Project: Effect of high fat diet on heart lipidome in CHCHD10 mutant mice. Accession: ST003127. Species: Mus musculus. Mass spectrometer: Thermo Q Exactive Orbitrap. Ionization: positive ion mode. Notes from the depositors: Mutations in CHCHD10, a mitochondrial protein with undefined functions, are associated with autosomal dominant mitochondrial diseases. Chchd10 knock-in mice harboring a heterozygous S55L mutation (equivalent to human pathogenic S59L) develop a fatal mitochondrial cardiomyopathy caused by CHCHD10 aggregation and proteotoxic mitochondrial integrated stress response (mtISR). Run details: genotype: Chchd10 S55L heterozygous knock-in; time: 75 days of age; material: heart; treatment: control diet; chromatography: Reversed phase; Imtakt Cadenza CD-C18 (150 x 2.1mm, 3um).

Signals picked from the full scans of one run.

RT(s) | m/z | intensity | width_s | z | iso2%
1328 | 911.729 | 4.5e5 | 19 | 1 | -
1328 | 682.635 | 4.3e5 | 8 | 1 | -
1328 | 679.563 | 3.5e5 | 8 | - | -
1328 | 1056.807 | 3.4e5 | 14 | - | -
1329 | 603.532 | 3.5e6 | 9 | 1 | -
1329 | 657.579 | 1.1e6 | 9 | 1 | 16
1329 | 598.576 | 9.4e5 | 12 | 1 | -
1329 | 624.593 | 6.1e5 | 15 | - | -
1330 | 563.539 | 5.6e6 | 8 | 1 | 8
1330 | 686.584 | 2.4e6 | 11 | 1 | -
1330 | 607.566 | 2.3e6 | 8 | 1 | 10
1330 | 589.555 | 1.6e6 | 8 | 1 | 9
1330 | 537.522 | 1.3e6 | 8 | - | -
1330 | 706.681 | 1.1e6 | 9 | 1 | -
1330 | 555.534 | 6.9e5 | 9 | 1 | -
1330 | 755.588 | 3.5e5 | 13 | - | -
1332 | 692.618 | 5.2e6 | 8 | 1 | 15
1332 | 749.748 | 2.6e6 | 13 | 1 | 18
1332 | 735.732 | 1.9e6 | 15 | 1 | -
1332 | 697.573 | 1.4e6 | 8 | 1 | -
1332 | 692.664 | 1.4e6 | 13 | 1 | -
1332 | 654.638 | 9.0e5 | 12 | 1 | -
1332 | 721.717 | 6.9e5 | 15 | - | -
1332 | 612.607 | 6.4e5 | 13 | 1 | -
1332 | 610.612 | 4.1e5 | 9 | 1 | -
1332 | 787.638 | 3.9e5 | 6 | - | -
1332 | 684.650 | 3.1e5 | 20 | 1 | -
1333 | 872.709 | 5.5e6 | 11 | 1 | 18
1333 | 846.693 | 3.9e6 | 8 | 1 | 20
1333 | 780.669 | 1.3e6 | 11 | 1 | -
1333 | 754.654 | 9.8e5 | 11 | 1 | -
1333 | 894.692 | 4.7e5 | 11 | 1 | -
1333 | 264.268 | 4.7e5 | 9 | - | -
1333 | 760.619 | 4.3e5 | 8 | 1 | -
1333 | 482.405 | 3.2e5 | 50 | - | -
1333 | 922.724 | 3.2e5 | 18 | 1 | -
1334 | 723.732 | 3.3e6 | 8 | 1 | 14
1334 | 660.568 | 2.3e6 | 8 | 1 | -
1334 | 709.717 | 2.2e6 | 9 | 1 | 16
1334 | 666.649 | 1.5e6 | 9 | 1 | -
1334 | 586.591 | 9.4e5 | 8 | 1 | 13
1334 | 680.665 | 7.7e5 | 9 | 1 | -
1334 | 695.698 | 7.2e5 | 7 | 1 | -
1335 | 580.602 | 8.3e5 | 8 | 1 | -
1335 | 826.709 | 3.1e5 | 12 | 1 | -
1335 | 369.336 | 3.0e5 | 9 | - | -
1335 | 1006.781 | 2.7e5 | 6 | 1 | -
1336 | 865.711 | 3.0e5 | 8 | 1 | -
1336 | 606.690 | 2.9e5 | 8 | - | -
1337 | 824.654 | 3.8e6 | 9 | 1 | 23
1337 | 843.730 | 2.3e6 | 13 | 1 | 18
1337 | 846.636 | 3.7e5 | 7 | 1 | -
1340 | 898.724 | 5.3e5 | 14 | 1 | -
1341 | 749.547 | 2.3e6 | 6 | 1 | -
1341 | 981.277 | 2.1e6 | 7 | 1 | 50
1341 | 980.277 | 1.9e6 | 7 | - | -
1341 | 906.774 | 1.0e6 | 27 | - | -
1341 | 771.603 | 1.0e6 | 7 | 1 | -
1341 | 786.637 | 8.4e5 | 18 | - | -
1341 | 932.790 | 7.6e5 | 25 | 1 | -
1341 | 765.522 | 6.9e5 | 7 | 1 | -
1341 | 577.425 | 3.5e5 | 9 | - | -
1341 | 820.701 | 3.1e5 | 9 | 1 | -
1341 | 773.625 | 3.1e5 | 7 | - | -
1342 | 768.670 | 1.6e6 | 8 | 1 | 13
1342 | 1036.765 | 5.0e5 | 8 | 1 | -
1342 | 1035.759 | 4.0e5 | 7 | - | -
1343 | 794.686 | 1.9e6 | 11 | 1 | 18
1343 | 680.618 | 1.6e6 | 11 | 1 | -
1343 | 904.758 | 1.1e6 | 12 | 1 | -
1343 | 657.584 | 9.8e5 | 18 | - | -
1343 | 626.590 | 9.6e5 | 8 | 1 | -
1343 | 718.634 | 8.6e5 | 14 | 1 | -
1343 | 674.607 | 5.3e5 | 9 | 1 | -
1343 | 1014.786 | 5.0e5 | 8 | 1 | -
1343 | 878.744 | 3.8e5 | 9 | - | -
1343 | 645.488 | 3.7e5 | 9 | - | -
1343 | 982.784 | 3.2e5 | 8 | 1 | -
1345 | 651.647 | 3.1e6 | 8 | 1 | -
1345 | 830.661 | 2.4e6 | 8 | 1 | -
1345 | 654.602 | 1.7e6 | 8 | 1 | -
1345 | 577.518 | 1.6e6 | 11 | 1 | -
1345 | 812.696 | 1.1e6 | 13 | - | -
1345 | 792.552 | 1.1e6 | 14 | 1 | -
1345 | 930.774 | 8.1e5 | 13 | 1 | -
1345 | 1004.787 | 6.3e5 | 7 | 1 | -
1345 | 621.487 | 4.5e5 | 11 | 1 | -
1345 | 571.472 | 3.5e5 | 11 | - | -
1345 | 1061.774 | 3.4e5 | 13 | 1 | 53
1345 | 838.670 | 3.1e5 | 7 | 1 | -
1345 | 853.728 | 2.9e5 | 16 | 1 | -
1345 | 774.541 | 2.8e5 | 11 | - | -
1345 | 1008.797 | 2.8e5 | 7 | - | -
1345 | 738.059 | 2.7e5 | 20 | - | -
1346 | 662.643 | 3.3e6 | 12 | 1 | 17
1346 | 531.407 | 2.9e6 | 199 | 1 | -
1346 | 1030.804 | 1.8e6 | 13 | 1 | 31
1346 | 886.723 | 8.4e5 | 8 | 1 | -
1346 | 676.658 | 7.9e5 | 11 | 1 | -
1346 | 806.685 | 7.8e5 | 24 | 1 | -
1346 | 619.566 | 5.0e5 | 11 | 1 | -
1346 | 744.647 | 4.3e5 | 11 | - | -
1346 | 880.755 | 3.3e5 | 21 | - | -
1346 | 676.999 | 3.3e5 | 51 | 1 | -
1346 | 664.945 | 3.3e5 | 13 | - | -
1346 | 732.614 | 2.6e5 | 27 | - | -
1347 | 613.570 | 4.4e6 | 8 | 1 | -
1347 | 841.679 | 3.4e6 | 8 | 1 | 17
1347 | 1056.819 | 2.4e6 | 12 | 1 | -
1347 | 644.633 | 2.1e6 | 12 | 1 | 11
1347 | 860.705 | 8.5e5 | 6 | 1 | -
1347 | 646.611 | 4.1e5 | 11 | - | -
1347 | 537.536 | 3.8e5 | 33 | - | -
1347 | 477.445 | 3.6e5 | 6 | - | -
1347 | 706.632 | 3.4e5 | 6 | - | -
1347 | 650.608 | 3.2e5 | 6 | - | -
1347 | 879.743 | 3.1e5 | 21 | - | -
1347 | 385.273 | 3.0e5 | 11 | - | -
1347 | 714.585 | 2.9e5 | 26 | - | -
1348 | 835.598 | 3.7e6 | 8 | 1 | 19
1348 | 668.654 | 3.7e6 | 8 | 1 | 12
1348 | 1170.850 | 1.5e6 | 7 | 1 | 32
1348 | 761.586 | 9.8e5 | 19 | - | -
1348 | 759.571 | 7.5e5 | 18 | - | -
1348 | 889.767 | 4.3e5 | 19 | - | -
1348 | 698.664 | 3.9e5 | 8 | 1 | -
1348 | 633.529 | 3.4e5 | 7 | - | -
1348 | 1039.791 | 3.2e5 | 9 | 1 | -
1348 | 784.697 | 3.2e5 | 17 | - | -
1348 | 545.508 | 3.1e5 | 7 | - | -
1348 | 788.894 | 2.8e5 | 7 | - | -
1349 | 723.732 | 3.3e6 | 6 | 1 | 13
1349 | 658.610 | 1.9e6 | 7 | 1 | -
1349 | 627.535 | 1.0e6 | 7 | 1 | -
1349 | 856.717 | 9.2e5 | 8 | 1 | -
1349 | 870.729 | 3.9e5 | 9 | - | -
1349 | 840.725 | 3.7e5 | 6 | - | -
1349 | 840.682 | 3.4e5 | 7 | - | -
1349 | 537.165 | 2.9e5 | 17 | - | -
1349 | 1153.824 | 2.9e5 | 6 | - | -
1350 | 737.748 | 2.9e6 | 8 | 1 | 22
1350 | 709.717 | 1.4e6 | 8 | - | -
1350 | 680.664 | 1.4e6 | 7 | 1 | -
1350 | 694.681 | 9.3e5 | 7 | 1 | -
1350 | 700.624 | 8.5e5 | 8 | - | -
1350 | 600.605 | 8.3e5 | 8 | 1 | -
1350 | 908.789 | 6.5e5 | 19 | 1 | -
1350 | 673.517 | 5.7e5 | 8 | 1 | -
1350 | 282.279 | 4.0e5 | 6 | - | -
1350 | 674.583 | 3.3e5 | 5 | - | -
1350 | 585.487 | 3.0e5 | 7 | - | -
1350 | 756.634 | 2.7e5 | 11 | - | -
1352 | 647.459 | 5.2e6 | 7 | 1 | 13
1352 | 784.584 | 8.4e5 | 42 | 1 | -
1352 | 914.779 | 5.3e5 | 6 | 1 | -
1352 | 536.165 | 4.7e5 | 11 | - | -
1352 | 783.571 | 3.6e5 | 29 | - | -
1352 | 836.679 | 3.3e5 | 5 | - | -
1352 | 823.713 | 3.2e5 | 6 | - | -
1353 | 798.643 | 4.3e6 | 13 | 1 | 18
1353 | 682.597 | 3.2e6 | 8 | 1 | 19
1353 | 708.611 | 2.4e6 | 8 | 1 | 13
1353 | 547.472 | 2.3e6 | 9 | 1 | -
1353 | 656.581 | 1.7e6 | 18 | - | -
1353 | 934.804 | 8.1e5 | 22 | 1 | -
1353 | 676.622 | 5.5e5 | 8 | - | -
1353 | 720.687 | 5.5e5 | 7 | - | -
1353 | 916.707 | 5.1e5 | 16 | 1 | -
1353 | 931.725 | 3.7e5 | 14 | - | -
1353 | 1075.840 | 3.1e5 | 5 | - | -
1353 | 882.717 | 3.1e5 | 16 | - | -
1354 | 858.719 | 7.2e5 | 14 | 1 | -
1354 | 735.633 | 4.7e5 | 20 | - | -
1354 | 781.612 | 3.5e5 | 5 | - | -
1354 | 895.738 | 3.1e5 | 14 | - | -
1354 | 1006.782 | 3.0e5 | 6 | - | -
1355 | 832.701 | 1.1e6 | 15 | 1 | -
1355 | 1056.295 | 1.1e6 | 8 | 1 | 23
1355 | 1054.294 | 7.8e5 | 9 | - | -
1355 | 1007.785 | 3.1e5 | 6 | - | -
1356 | 833.471 | 2.8e6 | 12 | 1 | -
1356 | 782.684 | 1.5e6 | 10 | 1 | -
1356 | 1169.738 | 1.4e6 | 10 | 1 | -
1356 | 851.481 | 1.2e6 | 12 | 1 | -
1356 | 1055.294 | 9.0e5 | 8 | - | -
1356 | 526.430 | 3.5e5 | 9 | - | -
1356 | 930.723 | 3.2e5 | 20 | - | -
1357 | 337.273 | 3.2e6 | 20 | 1 | -
1357 | 617.512 | 2.9e6 | 10 | 1 | 15
1357 | 621.629 | 1.3e6 | 13 | 1 | -
1357 | 367.320 | 5.7e5 | 10 | - | -
1357 | 395.351 | 5.5e5 | 9 | 1 | -
1357 | 572.524 | 3.6e5 | 20 | - | -
1359 | 634.540 | 2.5e6 | 13 | - | -
1359 | 850.498 | 2.3e6 | 12 | - | -
1359 | 808.701 | 2.0e6 | 16 | 1 | 18
1359 | 659.594 | 1.7e6 | 12 | 1 | -
1359 | 603.514 | 8.0e5 | 9 | - | -
1359 | 370.404 | 7.5e5 | 8 | - | -
1359 | 754.651 | 6.8e5 | 9 | 1 | -
